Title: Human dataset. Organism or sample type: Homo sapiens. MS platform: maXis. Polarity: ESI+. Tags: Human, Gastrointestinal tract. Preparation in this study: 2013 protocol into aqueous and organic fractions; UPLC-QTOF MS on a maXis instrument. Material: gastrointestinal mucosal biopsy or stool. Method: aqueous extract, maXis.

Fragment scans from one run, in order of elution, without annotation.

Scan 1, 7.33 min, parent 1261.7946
```text
120.081, 45
129.102, 62
136.075, 51
183.149, 51
187.108, 26
204.134, 84
211.144, 24
242.150, 23
244.091, 36
284.196, 24
286.122, 29
314.116, 66
315.128, 54
317.217, 40
326.170, 100
388.257, 36
428.210, 26
429.179, 31
454.230, 78
517.296, 28
525.266, 35
616.174, 93
617.180, 44
631.341, 42
704.361, 23
741.322, 57
742.328, 27
743.319, 25
794.404, 86
795.401, 47
907.485, 86
908.489, 41
1020.575, 56
1021.572, 37
1091.608, 52
1092.606, 39
```

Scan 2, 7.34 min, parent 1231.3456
```text
120.082, 7
129.102, 4
284.124, 4
498.153, 6
571.178, 32
572.181, 14
597.159, 6
613.172, 9
614.176, 4
615.168, 100
616.172, 65
617.177, 23
1231.347, 33
```

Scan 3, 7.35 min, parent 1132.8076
```text
110.072, 17
120.080, 77
129.102, 41
136.075, 34
137.078, 13
171.111, 17
183.149, 30
185.131, 20
187.107, 12
204.135, 47
211.142, 18
222.124, 13
242.184, 19
244.094, 28
284.196, 20
286.121, 14
314.116, 25
315.128, 24
326.170, 37
355.238, 14
419.228, 14
429.179, 19
454.226, 30
525.266, 22
616.174, 100
617.178, 34
618.187, 18
631.334, 17
741.325, 14
794.404, 37
795.404, 20
907.490, 28
1020.576, 25
1021.578, 18
1091.604, 17
1092.613, 20
```

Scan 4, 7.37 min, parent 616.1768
```text
498.149, 3
555.168, 3
557.163, 45
558.166, 17
559.169, 3
614.180, 5
616.177, 100
```

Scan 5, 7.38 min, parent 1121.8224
```text
120.081, 64
129.102, 43
136.076, 88
183.149, 50
185.128, 21
204.133, 61
211.143, 33
217.064, 30
242.150, 38
244.093, 47
284.196, 32
313.186, 31
314.116, 68
315.129, 53
317.218, 24
326.171, 100
388.253, 22
428.214, 24
429.180, 26
454.230, 61
517.298, 22
525.266, 30
591.278, 23
616.172, 26
631.340, 40
638.351, 23
704.358, 22
741.325, 38
794.403, 77
795.405, 50
907.487, 60
908.490, 29
1020.571, 52
1021.573, 23
1091.609, 43
1092.613, 25
```

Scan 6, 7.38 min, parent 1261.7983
```text
120.081, 42
129.102, 34
136.075, 42
183.149, 33
204.134, 71
242.150, 28
244.092, 27
284.194, 26
314.116, 55
315.127, 33
317.218, 26
326.170, 100
327.173, 22
343.198, 19
426.271, 27
427.201, 24
429.183, 23
454.227, 69
455.233, 26
525.265, 35
542.226, 20
557.236, 21
591.276, 31
616.177, 56
617.177, 34
631.338, 46
670.283, 22
741.323, 44
794.402, 82
795.404, 37
907.487, 60
908.487, 36
1020.568, 46
1021.572, 28
1091.607, 50
1092.607, 32
```

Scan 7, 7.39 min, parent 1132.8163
```text
110.071, 18
120.081, 58
129.100, 45
136.075, 76
157.131, 16
173.072, 25
183.110, 15
183.151, 38
185.128, 26
204.135, 59
211.143, 30
217.063, 17
242.148, 16
244.093, 23
284.194, 19
285.200, 16
313.187, 24
314.119, 35
315.127, 29
326.169, 54
399.206, 17
427.202, 21
428.212, 19
429.179, 17
454.228, 32
525.269, 21
557.231, 23
616.175, 100
617.177, 60
638.338, 19
794.402, 49
795.402, 26
907.486, 23
1020.574, 38
1091.606, 20
1092.603, 17
```

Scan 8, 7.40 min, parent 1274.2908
```text
120.081, 34
129.102, 31
136.074, 28
169.098, 14
173.073, 13
173.125, 19
183.111, 13
204.135, 28
211.142, 19
266.160, 13
284.197, 14
314.113, 13
315.125, 19
326.170, 35
327.171, 16
428.211, 13
454.231, 21
525.264, 24
571.180, 21
613.168, 17
614.179, 13
615.167, 100
616.172, 91
617.175, 24
631.339, 13
632.344, 14
741.317, 14
794.403, 28
795.400, 19
907.486, 18
908.483, 18
1020.566, 20
1091.607, 12
1229.345, 21
1231.348, 70
1232.340, 35
```

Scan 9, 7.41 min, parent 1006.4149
```text
120.081, 100
129.102, 45
136.076, 55
156.046, 14
157.133, 18
171.113, 18
173.075, 14
183.149, 59
185.127, 21
201.069, 18
204.133, 39
211.144, 18
217.062, 27
221.127, 17
242.150, 28
244.092, 43
249.122, 15
258.107, 16
276.136, 14
284.195, 29
313.185, 14
314.116, 47
315.129, 48
326.171, 62
407.153, 18
428.211, 18
429.177, 17
454.229, 29
478.192, 21
525.261, 15
591.277, 16
616.171, 24
631.340, 28
794.399, 46
795.406, 24
907.485, 23
```

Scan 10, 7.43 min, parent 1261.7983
```text
120.081, 55
129.102, 52
136.076, 55
183.149, 36
204.135, 63
211.142, 21
244.093, 40
314.116, 65
315.127, 56
317.217, 20
326.171, 100
327.172, 25
343.197, 22
388.252, 24
426.270, 21
427.199, 21
429.177, 21
454.228, 64
455.231, 25
517.297, 22
525.262, 36
542.229, 23
616.175, 57
617.179, 25
631.340, 49
741.323, 45
742.324, 23
794.402, 80
795.407, 27
907.488, 69
908.492, 23
1020.568, 35
1021.572, 21
1091.607, 39
1092.613, 29
1204.693, 20
```

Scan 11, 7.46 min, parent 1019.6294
```text
110.072, 25
120.081, 81
129.104, 59
136.076, 100
143.116, 21
156.045, 24
157.132, 31
171.111, 31
183.110, 24
183.149, 49
200.140, 23
201.121, 21
211.145, 28
215.138, 24
217.065, 22
229.122, 19
233.163, 30
244.091, 54
245.081, 20
293.110, 20
315.130, 41
316.131, 23
326.170, 52
382.252, 19
421.171, 22
427.187, 19
454.230, 27
542.227, 19
546.250, 19
591.276, 23
616.177, 40
617.183, 19
794.404, 48
808.447, 19
907.486, 38
908.524, 20
```

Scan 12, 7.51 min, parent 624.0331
```text
540.004, 12
558.015, 4
622.029, 100
```

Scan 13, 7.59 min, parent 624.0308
```text
477.988, 6
540.006, 13
558.015, 5
622.029, 100
```

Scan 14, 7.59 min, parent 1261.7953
```text
110.071, 28
120.081, 71
129.102, 100
136.076, 89
159.091, 28
182.129, 25
183.147, 43
199.178, 32
200.103, 41
204.134, 46
226.115, 32
244.093, 52
298.220, 25
314.114, 46
317.217, 37
326.169, 79
354.179, 26
363.165, 30
369.244, 32
427.198, 45
427.254, 26
429.179, 37
454.228, 47
517.794, 26
525.268, 34
616.173, 59
617.180, 35
631.341, 50
684.857, 28
741.317, 35
742.330, 26
794.401, 37
795.409, 26
907.498, 49
912.809, 27
1020.579, 31
```

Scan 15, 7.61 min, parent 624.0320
```text
477.989, 5
540.006, 14
558.016, 4
622.029, 100
```

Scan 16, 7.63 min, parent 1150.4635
```text
103.058, 25
110.072, 46
120.080, 88
129.064, 37
129.104, 74
136.076, 100
141.104, 31
159.092, 45
169.097, 34
186.090, 34
195.074, 29
199.111, 36
203.100, 26
215.089, 25
226.116, 42
227.100, 27
231.098, 33
235.113, 25
284.123, 44
299.175, 36
301.176, 27
329.154, 29
344.132, 34
397.218, 25
400.147, 26
429.199, 25
470.936, 39
498.235, 32
532.296, 27
570.308, 27
616.177, 56
617.184, 26
632.307, 26
686.807, 25
761.637, 27
815.475, 25
```

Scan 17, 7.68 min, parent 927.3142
```text
103.054, 33
104.053, 22
110.070, 38
120.080, 100
129.101, 90
136.075, 76
139.088, 30
141.101, 27
143.117, 22
155.118, 31
159.090, 51
169.096, 35
173.126, 44
183.149, 25
185.126, 25
195.110, 26
199.107, 23
201.123, 38
202.081, 22
203.083, 24
209.091, 25
213.088, 27
216.137, 23
226.122, 25
227.102, 38
228.134, 22
232.106, 27
235.108, 22
240.133, 22
244.091, 33
261.156, 24
282.177, 22
283.138, 26
298.146, 24
356.143, 42
395.260, 23
```

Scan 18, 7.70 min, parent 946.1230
```text
104.053, 21
110.072, 16
120.081, 100
129.102, 69
136.076, 28
141.102, 13
159.075, 14
160.080, 21
161.075, 11
183.113, 13
189.069, 17
200.138, 10
201.123, 13
205.100, 12
213.087, 16
213.158, 13
215.085, 12
217.083, 21
219.147, 15
229.117, 13
231.099, 11
233.163, 15
235.107, 22
243.136, 11
244.092, 13
244.130, 12
247.144, 17
268.162, 11
302.150, 14
334.136, 11
344.127, 20
362.136, 24
364.151, 23
475.221, 15
848.943, 10
920.492, 20
```

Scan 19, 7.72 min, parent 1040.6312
```text
104.053, 30
110.070, 17
120.080, 100
129.102, 53
136.076, 62
138.055, 22
145.095, 18
155.080, 20
173.092, 26
200.101, 17
205.101, 24
211.142, 17
212.101, 18
213.086, 27
215.082, 30
215.142, 27
217.085, 25
219.152, 46
228.129, 18
229.119, 18
231.095, 21
233.097, 32
244.094, 17
277.119, 17
283.140, 17
302.144, 25
316.170, 16
317.218, 24
326.167, 23
344.127, 34
362.135, 49
454.218, 17
473.219, 17
475.219, 26
705.310, 18
919.484, 21
```

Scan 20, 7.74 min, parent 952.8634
```text
102.054, 33
104.054, 21
110.070, 45
112.090, 25
120.080, 75
129.102, 100
130.048, 25
136.075, 36
155.080, 21
169.099, 20
169.135, 18
170.063, 20
185.127, 21
185.162, 26
186.126, 33
195.116, 18
197.131, 20
200.104, 44
200.139, 21
201.123, 30
203.106, 19
217.084, 19
226.123, 19
230.117, 19
240.130, 27
244.130, 22
257.127, 23
272.142, 20
311.176, 18
313.149, 21
342.174, 20
368.177, 23
627.294, 21
652.002, 23
742.914, 19
755.383, 28
```

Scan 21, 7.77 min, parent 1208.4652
```text
120.082, 69
129.104, 100
136.076, 49
138.054, 38
141.102, 23
147.074, 28
168.063, 31
169.099, 30
171.113, 36
185.095, 23
186.075, 35
187.105, 29
189.119, 41
200.136, 26
204.090, 32
215.137, 29
226.120, 49
230.114, 25
232.122, 29
234.173, 29
273.104, 24
284.125, 35
288.149, 26
341.214, 24
366.136, 39
412.190, 27
542.233, 28
544.296, 24
546.227, 24
624.807, 25
701.376, 24
784.401, 25
798.083, 27
850.783, 24
858.981, 24
875.885, 25
```

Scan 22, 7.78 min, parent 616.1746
```text
498.150, 4
555.164, 3
557.162, 40
557.298, 2
558.165, 15
614.176, 6
616.175, 100
```

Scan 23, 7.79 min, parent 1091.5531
```text
120.080, 100
129.103, 93
136.076, 82
138.054, 41
143.080, 30
159.089, 55
173.126, 37
183.111, 33
187.071, 37
187.142, 32
199.072, 31
200.105, 65
200.140, 40
204.086, 57
212.140, 32
213.082, 48
216.138, 31
243.145, 31
244.091, 33
271.137, 34
284.126, 34
290.146, 40
344.202, 42
366.135, 51
386.193, 36
414.213, 30
418.196, 30
561.297, 32
616.173, 59
626.347, 32
676.354, 44
726.366, 38
742.375, 31
785.736, 31
852.091, 30
978.493, 34
```

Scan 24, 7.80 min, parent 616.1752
```text
498.150, 3
543.147, 3
544.147, 2
555.163, 5
557.161, 47
558.165, 19
558.242, 2
559.169, 3
614.177, 5
616.176, 100
```

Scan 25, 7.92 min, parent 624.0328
```text
393.970, 4
477.988, 5
540.006, 12
558.015, 4
622.029, 100
```

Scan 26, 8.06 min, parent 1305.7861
```text
120.080, 41
129.102, 40
136.077, 23
159.088, 45
171.113, 24
187.107, 26
204.089, 29
217.082, 30
231.097, 48
238.117, 23
257.098, 24
260.109, 25
272.166, 28
275.103, 42
276.104, 26
284.129, 30
327.178, 26
345.185, 30
358.138, 28
386.135, 88
387.139, 23
388.142, 23
404.147, 100
405.150, 42
473.223, 56
517.233, 97
518.232, 36
631.583, 29
646.272, 44
656.589, 27
683.961, 23
729.301, 27
800.357, 45
1092.100, 28
1093.086, 27
1215.610, 23
```

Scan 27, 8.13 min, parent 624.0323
```text
477.988, 6
540.004, 13
622.029, 100
```

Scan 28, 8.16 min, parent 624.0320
```text
477.988, 5
540.004, 11
622.029, 100
```

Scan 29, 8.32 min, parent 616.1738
```text
95.086, 5
97.116, 6
129.102, 5
133.062, 5
161.960, 5
164.999, 5
189.119, 6
196.120, 5
199.074, 5
207.983, 5
229.136, 5
249.991, 6
251.124, 5
306.196, 6
316.847, 5
327.184, 5
329.190, 5
330.005, 7
376.745, 6
381.148, 5
394.761, 6
415.853, 6
417.846, 6
455.178, 5
498.143, 8
499.783, 5
519.428, 6
538.104, 7
540.006, 6
555.172, 6
557.160, 59
558.167, 18
559.170, 16
612.525, 6
614.172, 6
616.176, 100
```

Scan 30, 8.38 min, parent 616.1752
```text
102.091, 5
110.073, 5
135.115, 5
136.060, 5
143.081, 7
143.955, 5
177.968, 6
184.071, 12
205.115, 6
208.959, 5
226.149, 5
277.970, 6
280.155, 6
283.010, 6
336.173, 5
337.274, 6
351.942, 5
367.954, 6
368.659, 6
371.730, 6
412.351, 6
418.415, 5
440.936, 5
494.001, 5
502.349, 5
531.774, 5
543.147, 8
555.165, 10
557.161, 35
557.894, 6
558.162, 26
559.168, 7
598.169, 6
611.139, 7
614.180, 14
616.175, 100
```

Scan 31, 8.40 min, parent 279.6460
```text
105.069, 26
118.919, 37
123.049, 25
125.002, 34
127.993, 27
133.101, 26
135.921, 32
136.928, 29
144.095, 26
150.037, 29
152.902, 29
154.941, 29
156.888, 57
157.895, 25
158.100, 26
163.105, 28
166.067, 27
167.045, 27
169.927, 30
171.033, 28
174.899, 59
180.905, 42
181.025, 59
184.073, 100
184.922, 33
188.925, 26
192.099, 35
194.958, 25
204.129, 29
205.037, 25
206.979, 34
208.879, 26
213.921, 27
238.138, 27
240.101, 33
278.009, 28
```

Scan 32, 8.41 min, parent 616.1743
```text
103.060, 6
111.047, 6
127.091, 6
160.972, 6
178.977, 5
184.073, 10
213.135, 5
236.999, 5
237.988, 5
242.053, 6
259.096, 6
283.020, 9
290.977, 5
300.998, 8
319.140, 5
347.099, 5
352.009, 5
358.686, 6
373.019, 6
404.841, 6
407.023, 5
411.729, 6
420.899, 6
446.009, 5
498.144, 7
501.434, 5
522.068, 6
542.126, 5
556.168, 6
557.163, 72
558.018, 9
558.163, 24
559.165, 7
578.099, 6
614.182, 12
616.176, 100
```

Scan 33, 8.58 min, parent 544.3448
```text
104.108, 16
125.001, 7
184.075, 100
185.077, 5
483.252, 5
544.341, 12
```

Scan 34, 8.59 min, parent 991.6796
```text
104.108, 7
120.082, 5
129.104, 8
136.075, 7
159.090, 7
184.075, 100
185.080, 6
496.343, 44
497.347, 13
991.684, 11
```

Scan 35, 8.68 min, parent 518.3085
```text
104.105, 31
146.978, 20
184.068, 21
313.265, 23
314.268, 6
459.236, 100
460.239, 25
461.243, 6
518.307, 13
```

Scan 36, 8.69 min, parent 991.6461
```text
104.105, 10
184.069, 21
478.316, 5
496.328, 100
497.330, 20
991.647, 12
```

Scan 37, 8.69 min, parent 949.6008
```text
104.104, 8
184.069, 21
496.328, 100
497.330, 24
498.331, 4
```

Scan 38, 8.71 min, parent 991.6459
```text
104.104, 13
184.069, 29
478.315, 6
496.327, 100
497.329, 26
991.644, 11
```

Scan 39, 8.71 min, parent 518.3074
```text
104.104, 31
146.977, 24
184.067, 7
313.264, 24
314.268, 6
459.235, 100
460.238, 23
461.239, 5
518.307, 15
```

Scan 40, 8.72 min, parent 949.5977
```text
104.104, 9
184.068, 21
478.315, 5
496.326, 100
497.329, 27
```
